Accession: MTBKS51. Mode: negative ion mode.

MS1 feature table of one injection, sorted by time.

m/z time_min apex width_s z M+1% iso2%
699.113 5.01 1.8e1 7 - - -
469.212 5.02 1.9e1 3 - - -
693.107 5.03 5.1e0 4 - - -
117.924 5.04 9.1e0 8 - - -
729.238 5.05 1.7e1 7 - - -
499.164 5.07 2.6e1 3 - - -
174.875 5.07 5.1e0 4 - - -
498.162 5.08 2.6e1 5 - - -
537.317 5.09 1.1e1 4 - - -
575.279 5.09 6.1e0 6 - - -
389.129 5.10 2.9e1 4 - - -
222.052 5.10 2.0e1 6 - - -
796.282 5.11 7.1e0 4 - - -
705.247 5.11 5.1e0 4 - - -
229.018 5.11 4.1e0 2 - - -
730.028 5.12 3.1e1 5 - - -
723.137 5.12 8.1e0 5 - - -
417.149 5.12 3.1e1 4 - - -
763.253 5.12 1.2e1 6 - - -
134.985 5.12 9.1e0 6 - - -
533.074 5.12 7.1e0 5 - - -
1139.388 5.12 4.1e0 5 - - -
100.927 5.13 6.1e0 7 - - -
679.122 5.14 2.8e1 4 - - -
351.170 5.14 9.1e0 5 - - -
922.233 5.14 3.0e0 4 - - -
112.987 5.15 9.1e0 4 - - -
532.083 5.15 9.1e0 3 - - -
514.095 5.16 1.0e1 6 - - -
114.934 5.16 6.1e0 5 - - -
855.302 5.18 9.1e0 6 - - -
161.044 5.18 8.6e0 6 - - -
435.044 5.18 5.1e0 4 - - -
834.292 5.18 4.1e0 3 - - -
341.103 5.19 2.1e1 5 - - -
427.101 5.20 2.9e1 6 - - -
102.949 5.20 2.6e1 11 - - -
632.080 5.20 2.1e1 3 - - -
342.112 5.20 1.1e1 3 - - -
146.932 5.20 8.1e0 5 - - -
